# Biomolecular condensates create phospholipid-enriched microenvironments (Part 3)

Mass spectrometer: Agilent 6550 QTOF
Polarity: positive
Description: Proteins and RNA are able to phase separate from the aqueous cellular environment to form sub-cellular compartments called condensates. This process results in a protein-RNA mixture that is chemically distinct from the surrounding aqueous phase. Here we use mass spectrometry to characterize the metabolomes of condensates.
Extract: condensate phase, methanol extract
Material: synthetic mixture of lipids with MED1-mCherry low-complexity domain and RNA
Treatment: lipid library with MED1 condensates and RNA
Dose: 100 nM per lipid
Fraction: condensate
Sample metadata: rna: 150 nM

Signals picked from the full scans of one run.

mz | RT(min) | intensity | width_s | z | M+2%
160.060 | 0.79 | 2.3e5 | 31 | - | -
132.066 | 0.79 | 7.6e4 | 32 | - | -
235.093 | 0.81 | 1.9e5 | 19 | - | -
187.072 | 0.81 | 1.2e5 | 16 | - | -
131.082 | 0.81 | 7.0e4 | 16 | - | -
247.093 | 0.81 | 6.1e4 | 26 | - | -
189.087 | 0.82 | 2.4e5 | 15 | - | -
159.077 | 0.82 | 9.5e4 | 17 | - | -
295.184 | 0.82 | 5.6e4 | 17 | - | -
773.587 | 0.85 | 1.4e5 | 40 | 1 | -
266.212 | 0.90 | 1.0e5 | 41 | - | -
491.292 | 0.95 | 5.7e4 | 12 | - | -
335.011 | 0.97 | 7.6e4 | 13 | - | -
440.268 | 0.99 | 6.3e4 | 11 | - | -
380.337 | 1.04 | 6.7e4 | 12 | 1 | -
460.294 | 1.04 | 6.5e4 | 12 | - | -
492.323 | 1.04 | 6.5e4 | 16 | 1 | -
674.463 | 1.05 | 1.3e5 | 19 | 1 | -
424.363 | 1.05 | 1.0e5 | 13 | 1 | -
792.629 | 1.05 | 1.0e5 | 17 | 1 | -
475.298 | 1.05 | 8.0e4 | 17 | 1 | -
468.390 | 1.09 | 1.3e5 | 11 | 1 | -
312.213 | 1.09 | 5.3e4 | 19 | - | -
269.247 | 1.09 | 5.0e4 | 43 | - | -
294.206 | 1.10 | 5.0e5 | 42 | - | -
415.212 | 1.10 | 1.1e5 | 41 | 1 | -
353.233 | 1.10 | 5.4e4 | 43 | - | -
310.202 | 1.12 | 9.5e5 | 28 | - | -
220.170 | 1.12 | 1.1e5 | 43 | 1 | -
292.191 | 1.12 | 1.1e5 | 27 | - | -
295.205 | 1.12 | 9.8e4 | 20 | - | -
321.315 | 1.12 | 8.8e4 | 42 | 1 | -
209.117 | 1.12 | 8.3e4 | 42 | - | -
351.227 | 1.12 | 7.3e4 | 15 | 1 | -
335.331 | 1.12 | 6.5e4 | 42 | - | -
165.055 | 1.12 | 5.8e4 | 27 | - | -
237.113 | 1.14 | 6.3e5 | 42 | 1 | -
512.416 | 1.14 | 1.1e5 | 9 | 1 | -
60.044 | 1.14 | 8.7e4 | 45 | - | -
238.144 | 1.14 | 8.3e4 | 28 | - | -
277.181 | 1.14 | 7.9e4 | 42 | 1 | -
354.229 | 1.14 | 7.7e4 | 25 | - | -
269.211 | 1.14 | 5.2e4 | 42 | - | -
219.138 | 1.14 | 5.1e4 | 22 | - | -
250.987 | 1.15 | 6.1e4 | 10 | - | -
504.325 | 1.17 | 3.0e6 | 8 | 1 | 5
487.298 | 1.17 | 5.8e5 | 7 | 1 | 5
545.351 | 1.17 | 2.7e5 | 7 | 1 | -
565.275 | 1.17 | 2.0e5 | 10 | 1 | 10
556.442 | 1.17 | 1.0e5 | 5 | - | -
582.301 | 1.17 | 8.0e4 | 11 | 1 | -
532.354 | 1.17 | 6.1e4 | 13 | 1 | -
930.192 | 1.22 | 7.6e4 | 5 | - | -
315.081 | 1.24 | 6.9e5 | 19 | - | -
189.087 | 1.24 | 7.3e4 | 5 | - | -
927.427 | 1.27 | 1.5e5 | 5 | 1 | -
901.346 | 1.27 | 5.6e4 | 6 | - | -
869.376 | 1.28 | 2.9e6 | 8 | 1 | 17
1177.460 | 1.28 | 2.0e5 | 11 | 1 | 24
801.553 | 1.28 | 1.4e5 | 8 | 1 | 15
885.371 | 1.32 | 1.5e6 | 9 | 1 | 17
902.396 | 1.32 | 3.8e5 | 9 | 1 | 17
1344.576 | 1.32 | 5.8e4 | 6 | 2 | -
721.507 | 1.32 | 5.8e4 | 9 | 1 | 15
663.456 | 1.33 | 2.9e6 | 7 | 1 | 10
680.481 | 1.33 | 1.6e5 | 7 | 1 | 11
419.317 | 1.35 | 1.7e6 | 6 | 1 | 5
433.332 | 1.35 | 8.0e5 | 6 | 1 | 5
654.333 | 1.35 | 2.2e5 | 6 | 1 | 8
447.348 | 1.35 | 1.4e5 | 6 | 1 | -
391.285 | 1.35 | 1.3e5 | 5 | - | -
473.319 | 1.35 | 1.3e5 | 5 | 1 | -
637.306 | 1.35 | 8.4e4 | 6 | 1 | 10
405.301 | 1.35 | 7.6e4 | 6 | 1 | -
487.333 | 1.37 | 6.8e4 | 5 | 1 | -
417.300 | 1.37 | 6.5e4 | 4 | - | -
502.318 | 1.38 | 1.4e6 | 5 | 1 | 6
485.291 | 1.38 | 1.3e6 | 5 | 1 | 6
313.144 | 1.38 | 6.1e5 | 4 | 1 | -
149.024 | 1.38 | 4.9e5 | 4 | 1 | -
91.054 | 1.38 | 1.7e5 | 4 | - | -
205.086 | 1.38 | 1.3e5 | 4 | - | -
452.323 | 1.40 | 5.5e5 | 5 | 1 | -
392.255 | 1.40 | 3.5e5 | 5 | - | -
543.344 | 1.40 | 1.3e5 | 5 | 1 | -
337.201 | 1.40 | 7.7e4 | 5 | - | -
397.235 | 1.40 | 5.3e4 | 10 | - | -
413.230 | 1.42 | 3.3e5 | 15 | 1 | -
398.241 | 1.42 | 9.4e4 | 13 | - | -
393.288 | 1.43 | 1.7e7 | 10 | 1 | 3
376.261 | 1.43 | 6.7e6 | 9 | 1 | 3
338.343 | 1.43 | 1.4e6 | 11 | 1 | 3
751.514 | 1.43 | 1.3e6 | 6 | 1 | 12
226.180 | 1.43 | 3.7e5 | 9 | 1 | -
768.539 | 1.43 | 3.4e5 | 6 | 1 | 12
675.677 | 1.43 | 8.6e4 | 5 | - | -
209.154 | 1.43 | 5.0e4 | 17 | - | -
434.313 | 1.45 | 1.6e5 | 22 | 1 | -
773.494 | 1.45 | 6.6e4 | 7 | - | -
115.075 | 1.47 | 4.3e5 | 9 | 1 | -
355.224 | 1.47 | 8.6e4 | 10 | - | -
399.253 | 1.48 | 2.2e7 | 11 | 1 | 4
299.162 | 1.48 | 2.5e5 | 10 | 1 | -
282.279 | 1.50 | 4.2e5 | 9 | 1 | -
443.277 | 1.50 | 1.6e5 | 7 | 1 | -
421.233 | 1.52 | 1.5e5 | 13 | 1 | -
336.325 | 1.53 | 1.3e5 | 9 | 1 | -
294.205 | 1.55 | 1.6e5 | 8 | - | -
408.368 | 1.55 | 1.0e5 | 6 | 1 | -
448.363 | 1.55 | 8.2e4 | 4 | - | -
266.211 | 1.55 | 5.1e4 | 4 | - | -
394.352 | 1.57 | 3.8e5 | 6 | 1 | -
296.258 | 1.57 | 1.7e5 | 7 | 1 | -
377.325 | 1.57 | 1.3e5 | 6 | 1 | -
380.337 | 1.58 | 3.1e5 | 6 | 1 | -
280.263 | 1.58 | 2.6e5 | 8 | 1 | -
458.347 | 1.58 | 1.8e5 | 5 | 1 | -
363.310 | 1.58 | 1.4e5 | 5 | 1 | -
492.389 | 1.58 | 1.1e5 | 4 | - | -
480.425 | 1.58 | 6.8e4 | 5 | - | -
278.248 | 1.58 | 5.3e4 | 9 | - | -
366.321 | 1.60 | 3.5e5 | 6 | 1 | 9
349.294 | 1.60 | 1.6e5 | 6 | - | -
466.409 | 1.60 | 1.3e5 | 5 | 1 | -
444.328 | 1.60 | 6.5e4 | 6 | - | -
350.302 | 1.60 | 5.6e4 | 5 | - | -
438.379 | 1.62 | 9.8e5 | 5 | 1 | 4
228.196 | 1.62 | 4.6e5 | 7 | 1 | -
452.395 | 1.62 | 3.5e5 | 5 | 1 | -
457.304 | 1.62 | 3.0e5 | 12 | 1 | 5
335.279 | 1.62 | 1.2e5 | 4 | - | -
552.483 | 1.62 | 9.6e4 | 5 | - | -
420.331 | 1.62 | 8.9e4 | 6 | - | -
536.415 | 1.62 | 8.0e4 | 4 | - | -
424.364 | 1.63 | 1.1e6 | 4 | 1 | -
343.189 | 1.63 | 1.0e6 | 5 | 1 | 3
279.093 | 1.63 | 3.0e5 | 5 | 1 | -
502.374 | 1.63 | 2.4e5 | 5 | 1 | -
294.178 | 1.63 | 1.1e5 | 9 | - | -
407.337 | 1.63 | 7.9e4 | 4 | - | -
214.180 | 1.63 | 6.5e4 | 6 | - | -
311.203 | 1.63 | 5.5e4 | 8 | - | -
410.349 | 1.65 | 1.1e6 | 4 | 1 | -
415.246 | 1.65 | 5.2e5 | 5 | 1 | -
357.168 | 1.65 | 3.2e5 | 5 | 1 | -
510.437 | 1.65 | 1.6e5 | 4 | 1 | -
524.452 | 1.65 | 1.1e5 | 4 | - | -
316.285 | 1.65 | 8.3e4 | 6 | 1 | -
488.359 | 1.65 | 7.8e4 | 4 | - | -
294.242 | 1.65 | 6.4e4 | 10 | 1 | -
482.407 | 1.67 | 1.1e6 | 4 | 1 | -
181.026 | 1.67 | 6.0e5 | 4 | - | -
396.333 | 1.67 | 5.6e5 | 4 | 1 | -
496.422 | 1.67 | 4.8e5 | 4 | 1 | -
198.053 | 1.67 | 1.9e5 | 4 | - | -
596.511 | 1.67 | 1.5e5 | 4 | - | -
239.080 | 1.67 | 7.5e4 | 4 | - | -
379.306 | 1.67 | 5.5e4 | 4 | - | -
468.391 | 1.68 | 1.2e6 | 4 | 1 | -
454.375 | 1.68 | 9.5e5 | 4 | 1 | -
288.255 | 1.68 | 9.4e5 | 4 | 1 | -
540.448 | 1.68 | 3.5e5 | 3 | 1 | -
546.402 | 1.68 | 2.0e5 | 4 | - | -
554.463 | 1.68 | 1.4e5 | 4 | - | -
568.479 | 1.68 | 1.2e5 | 4 | - | -
382.317 | 1.68 | 1.0e5 | 4 | - | -
512.418 | 1.70 | 1.1e6 | 4 | 1 | -
556.444 | 1.70 | 8.9e5 | 3 | 1 | -
526.433 | 1.70 | 7.9e5 | 4 | 1 | -
498.402 | 1.70 | 7.8e5 | 3 | 1 | -
570.459 | 1.70 | 7.3e5 | 4 | 1 | -
343.260 | 1.70 | 4.3e5 | 4 | 1 | -
440.359 | 1.70 | 4.2e5 | 4 | - | -
484.386 | 1.70 | 4.0e5 | 3 | - | -
584.474 | 1.70 | 3.3e5 | 4 | - | -
728.589 | 1.70 | 1.4e5 | 3 | - | -
426.344 | 1.70 | 1.1e5 | 3 | - | -
154.086 | 1.70 | 9.8e4 | 51 | - | -
412.328 | 1.70 | 9.4e4 | 3 | - | -
614.485 | 1.72 | 4.3e5 | 4 | 1 | -
542.428 | 1.72 | 4.3e5 | 4 | 1 | -
628.500 | 1.72 | 2.2e5 | 4 | - | -
577.519 | 1.72 | 1.7e5 | 9 | 1 | 8
603.535 | 1.72 | 1.7e5 | 8 | 1 | -
551.504 | 1.72 | 1.5e5 | 12 | 1 | -
549.488 | 1.72 | 1.3e5 | 7 | 1 | -
575.504 | 1.72 | 1.2e5 | 5 | 1 | -
700.557 | 1.72 | 7.8e4 | 5 | - | -
220.169 | 1.72 | 5.1e4 | 15 | - | -
600.469 | 1.73 | 5.7e5 | 5 | 1 | 7
528.411 | 1.73 | 2.0e5 | 4 | 1 | -
329.244 | 1.73 | 5.2e4 | 5 | - | -
456.354 | 1.73 | 5.1e4 | 4 | - | -
315.081 | 1.75 | 6.0e6 | 34 | 1 | 2
772.615 | 1.75 | 1.1e5 | 6 | 1 | -
331.054 | 1.75 | 9.1e4 | 21 | - | -
586.453 | 1.76 | 2.9e5 | 5 | 1 | -
672.526 | 1.76 | 1.7e5 | 5 | 1 | -
59.059 | 1.76 | 7.5e4 | 50 | - | -
658.510 | 1.78 | 3.5e5 | 5 | 1 | -
744.584 | 1.78 | 9.2e4 | 5 | 1 | -
500.380 | 1.78 | 5.1e4 | 6 | - | -
644.496 | 1.80 | 6.4e5 | 5 | 1 | -
572.438 | 1.80 | 1.5e5 | 5 | 1 | -
816.642 | 1.81 | 1.4e5 | 5 | 1 | -
716.553 | 1.81 | 1.3e5 | 5 | 1 | -
702.537 | 1.83 | 1.6e5 | 8 | 1 | 10
630.480 | 1.83 | 1.5e5 | 6 | 1 | -
616.464 | 1.88 | 5.5e4 | 9 | 1 | -
688.521 | 1.90 | 2.4e5 | 10 | 1 | 9
860.667 | 1.90 | 5.6e4 | 13 | 1 | -
307.114 | 1.93 | 7.7e4 | 23 | 1 | -
221.117 | 1.95 | 1.1e5 | 19 | 1 | -
287.197 | 1.95 | 8.9e4 | 8 | - | -
351.227 | 1.95 | 6.9e4 | 34 | - | -
277.182 | 1.96 | 6.3e4 | 18 | - | -
291.181 | 1.96 | 5.9e4 | 18 | - | -
238.144 | 1.96 | 5.6e4 | 59 | - | -
420.332 | 1.96 | 5.3e4 | 69 | 1 | -
295.203 | 1.96 | 5.3e4 | 45 | - | -
310.202 | 1.98 | 4.9e5 | 63 | - | -
308.207 | 1.98 | 1.2e5 | 17 | 1 | -
325.201 | 1.98 | 1.1e5 | 29 | 1 | -
415.212 | 1.98 | 6.3e4 | 68 | 1 | -
292.190 | 2.00 | 6.8e4 | 60 | - | -
674.501 | 2.00 | 6.0e4 | 14 | 1 | -
773.589 | 2.00 | 5.7e4 | 120 | 1 | -
244.191 | 2.03 | 1.3e5 | 32 | 1 | -
311.192 | 2.05 | 1.7e5 | 55 | - | -
746.562 | 2.06 | 6.3e4 | 19 | 1 | -
262.103 | 2.08 | 8.3e4 | 17 | 1 | -
254.051 | 2.08 | 7.7e4 | 18 | 1 | -
674.465 | 2.08 | 6.4e4 | 47 | - | -
792.628 | 2.10 | 1.0e5 | 44 | 1 | 17
146.081 | 2.11 | 1.1e5 | 13 | 1 | -
732.547 | 2.15 | 1.3e5 | 14 | 1 | 10
168.102 | 2.23 | 5.2e4 | 7 | - | -
250.987 | 2.24 | 1.5e5 | 40 | - | -
466.176 | 2.29 | 9.5e4 | 8 | 1 | -
590.207 | 2.29 | 8.9e4 | 7 | - | -
573.181 | 2.29 | 7.5e4 | 7 | 1 | 23
766.559 | 2.29 | 7.1e4 | 9 | 1 | -
549.488 | 2.31 | 1.4e5 | 10 | 1 | -
792.577 | 2.31 | 1.0e5 | 9 | 1 | 15
449.149 | 2.31 | 5.3e4 | 7 | 1 | -
551.504 | 2.33 | 3.8e5 | 11 | 1 | 8
577.520 | 2.33 | 3.7e5 | 11 | 1 | 9
603.536 | 2.33 | 3.1e5 | 11 | 1 | 12
516.209 | 2.33 | 1.6e5 | 14 | 1 | 13
575.504 | 2.33 | 1.2e5 | 10 | 1 | -
208.170 | 2.36 | 1.3e5 | 23 | - | -
276.269 | 2.36 | 5.5e4 | 10 | - | -
248.237 | 2.39 | 7.4e4 | 9 | 1 | -
220.206 | 2.43 | 7.0e4 | 6 | - | -
115.075 | 2.44 | 6.0e4 | 16 | - | -
292.115 | 2.46 | 5.0e4 | 29 | - | -
299.163 | 2.48 | 2.5e6 | 16 | 1 | 2
357.215 | 2.49 | 9.4e4 | 16 | 1 | -
262.180 | 2.49 | 7.6e4 | 6 | - | -
219.175 | 2.49 | 6.4e4 | 4 | - | -
377.140 | 2.51 | 1.6e5 | 7 | 1 | -
266.212 | 2.51 | 9.9e4 | 6 | - | -
243.100 | 2.52 | 2.3e5 | 8 | - | -
279.207 | 2.52 | 1.8e5 | 4 | - | -
277.190 | 2.54 | 2.3e5 | 4 | - | -
293.100 | 2.58 | 1.7e7 | 28 | 1 | 2
132.066 | 2.58 | 5.4e4 | 27 | - | -
307.114 | 2.59 | 1.2e5 | 26 | - | -
187.072 | 2.59 | 1.2e5 | 22 | - | -
371.076 | 2.59 | 8.6e4 | 21 | - | -
294.206 | 2.61 | 2.8e5 | 61 | 1 | -
144.066 | 2.61 | 2.7e5 | 12 | 1 | -
160.061 | 2.61 | 1.6e5 | 28 | - | -
321.130 | 2.61 | 1.1e5 | 24 | - | -
162.076 | 2.62 | 1.6e5 | 11 | 1 | -
209.118 | 2.62 | 6.7e4 | 29 | - | -
930.191 | 2.64 | 5.6e4 | 155 | - | -
293.174 | 2.66 | 2.2e6 | 26 | 1 | -
237.113 | 2.66 | 4.7e5 | 27 | 1 | -
251.237 | 2.66 | 7.7e4 | 24 | - | -
131.082 | 2.69 | 6.1e4 | 23 | - | -
159.077 | 2.72 | 7.2e4 | 25 | - | -
176.092 | 2.76 | 1.3e5 | 11 | - | -
158.081 | 2.77 | 8.7e4 | 12 | - | -
189.087 | 2.79 | 2.5e5 | 18 | - | -
732.549 | 2.82 | 1.4e5 | 21 | 1 | -
195.124 | 2.84 | 3.4e5 | 7 | - | -
235.093 | 2.84 | 1.9e5 | 19 | - | -
132.076 | 2.91 | 4.9e4 | 31 | - | -
790.591 | 2.97 | 5.5e4 | 33 | 1 | -
260.176 | 3.02 | 4.9e4 | 34 | - | -
139.062 | 3.04 | 5.2e5 | 17 | 1 | -
121.051 | 3.06 | 3.2e5 | 17 | 1 | -
776.578 | 3.19 | 1.3e5 | 25 | 1 | -
239.160 | 3.30 | 9.4e5 | 17 | 1 | 2
256.186 | 3.32 | 2.5e5 | 18 | 1 | -
160.072 | 3.34 | 1.4e5 | 31 | - | -
261.142 | 3.34 | 6.7e4 | 13 | - | -
294.211 | 3.57 | 1.4e5 | 6 | - | -
187.073 | 3.58 | 1.4e5 | 349 | - | -
820.601 | 3.58 | 9.7e4 | 27 | 1 | -
227.176 | 3.83 | 1.5e5 | 22 | 1 | -
159.078 | 3.83 | 1.0e5 | 216 | - | -
131.083 | 3.83 | 7.2e4 | 236 | - | -
300.203 | 3.85 | 7.6e5 | 19 | 1 | 3
283.176 | 3.85 | 4.7e5 | 19 | 1 | -
189.089 | 3.92 | 3.2e5 | 299 | - | -
160.061 | 3.92 | 1.5e5 | 284 | - | -
864.626 | 4.10 | 7.3e4 | 32 | 1 | -
293.102 | 4.38 | 1.7e7 | 322 | 1 | 2
294.209 | 4.39 | 1.4e5 | 7 | - | -
344.229 | 4.56 | 6.8e5 | 21 | 1 | 3
327.202 | 4.59 | 1.1e5 | 22 | 1 | -
294.209 | 4.74 | 1.4e5 | 8 | - | -
908.652 | 4.76 | 5.2e4 | 36 | - | -
247.093 | 4.81 | 5.6e4 | 260 | - | -
265.140 | 4.92 | 6.9e4 | 17 | - | -
744.554 | 5.27 | 8.4e4 | 25 | 1 | -
388.255 | 5.34 | 6.0e5 | 18 | 1 | 4
716.523 | 5.35 | 1.0e5 | 25 | 1 | -
718.538 | 5.35 | 8.0e4 | 25 | 1 | -
690.508 | 5.47 | 1.3e5 | 20 | 1 | -
292.116 | 5.57 | 7.9e4 | 173 | - | -
571.431 | 5.80 | 5.8e4 | 16 | 2 | -
996.704 | 5.88 | 5.1e4 | 14 | 1 | -
432.281 | 5.95 | 5.2e5 | 15 | 1 | 4
593.443 | 6.17 | 8.9e4 | 14 | 2 | -
321.130 | 6.25 | 1.9e5 | 13 | 1 | -
294.209 | 6.35 | 1.2e5 | 9 | - | -
139.050 | 6.41 | 7.8e4 | 16 | - | -
476.308 | 6.50 | 4.5e5 | 12 | 1 | 5
615.457 | 6.53 | 1.1e5 | 13 | 2 | -
453.344 | 6.64 | 1.2e5 | 12 | 1 | -
551.397 | 6.66 | 5.9e4 | 14 | 2 | -
219.175 | 6.83 | 5.9e4 | 62 | - | -
637.470 | 6.84 | 1.1e5 | 12 | 2 | -
520.334 | 6.97 | 3.3e5 | 12 | 1 | -
573.410 | 6.99 | 6.6e4 | 13 | 2 | -
143.083 | 7.01 | 6.2e4 | 297 | - | -
294.210 | 7.07 | 1.1e5 | 4 | - | -
659.483 | 7.16 | 1.0e5 | 12 | 2 | -
921.244 | 7.17 | 9.9e4 | 17 | 1 | -
317.057 | 7.17 | 6.9e4 | 17 | - | -
279.207 | 7.22 | 2.6e5 | 55 | 1 | -
134.081 | 7.26 | 6.8e4 | 13 | - | -
645.467 | 7.29 | 5.0e4 | 13 | 2 | -
595.423 | 7.31 | 7.6e4 | 13 | 2 | -
564.360 | 7.42 | 2.6e5 | 11 | 1 | -
681.496 | 7.42 | 1.0e5 | 12 | 2 | -
166.086 | 7.47 | 1.4e5 | 9 | - | -
295.201 | 7.50 | 6.0e4 | 139 | - | -
235.093 | 7.59 | 4.0e5 | 36 | - | -
617.436 | 7.60 | 9.6e4 | 11 | 2 | -
182.081 | 7.64 | 8.0e4 | 10 | - | -
277.192 | 7.65 | 1.7e6 | 54 | 1 | -
371.076 | 7.69 | 1.1e5 | 185 | 1 | -
703.509 | 7.69 | 8.2e4 | 12 | 2 | -
427.390 | 7.75 | 6.7e4 | 11 | 1 | -
188.091 | 7.77 | 5.0e4 | 11 | - | -
608.386 | 7.85 | 1.8e5 | 12 | 1 | -
194.103 | 7.87 | 1.6e6 | 9 | 1 | 1
399.359 | 7.88 | 1.0e5 | 11 | 1 | -
639.449 | 7.88 | 8.8e4 | 11 | 2 | -
275.111 | 7.92 | 1.0e5 | 12 | - | -
253.129 | 7.92 | 7.3e4 | 12 | - | -
270.156 | 7.92 | 5.4e4 | 13 | - | -
150.059 | 7.92 | 5.3e4 | 9 | - | -
725.522 | 7.93 | 5.9e4 | 12 | 2 | -
132.102 | 7.95 | 2.3e5 | 10 | 1 | -
351.228 | 7.98 | 6.9e4 | 205 | - | -
127.073 | 8.02 | 2.4e5 | 11 | - | -
371.328 | 8.05 | 3.1e5 | 10 | 1 | -
235.180 | 8.07 | 6.7e4 | 60 | - | -
130.050 | 8.10 | 5.4e4 | 18 | - | -
176.056 | 8.12 | 3.1e5 | 18 | 1 | -
102.055 | 8.12 | 5.1e4 | 20 | - | -
190.072 | 8.13 | 1.8e5 | 17 | 1 | -
661.462 | 8.15 | 8.2e4 | 12 | 2 | -
424.270 | 8.17 | 1.2e5 | 9 | - | -
86.096 | 8.17 | 6.3e4 | 9 | - | -
652.412 | 8.23 | 1.3e5 | 12 | 1 | 8
343.297 | 8.27 | 8.7e5 | 9 | 1 | 3
343.111 | 8.33 | 8.6e4 | 17 | 1 | -
315.081 | 8.35 | 1.8e6 | 58 | 1 | 2
333.168 | 8.37 | 9.0e4 | 18 | 1 | -
319.137 | 8.37 | 8.7e4 | 10 | 1 | -
314.182 | 8.37 | 8.2e4 | 10 | - | -
347.183 | 8.37 | 7.5e4 | 23 | 1 | -
683.475 | 8.43 | 7.1e4 | 13 | 2 | -
734.571 | 8.48 | 3.0e5 | 12 | 1 | 11
274.104 | 8.51 | 6.6e4 | 22 | - | -
180.087 | 8.55 | 4.8e5 | 13 | 1 | -
294.179 | 8.55 | 2.4e5 | 113 | - | -
178.071 | 8.55 | 1.5e5 | 18 | 1 | -
315.264 | 8.55 | 7.2e4 | 10 | 1 | -
59.059 | 8.55 | 4.9e4 | 230 | - | -
773.587 | 8.56 | 5.6e4 | 106 | - | -
251.237 | 8.63 | 1.0e5 | 109 | 1 | -
696.438 | 8.63 | 8.8e4 | 14 | 1 | 10
410.254 | 8.65 | 1.5e5 | 9 | 1 | 7
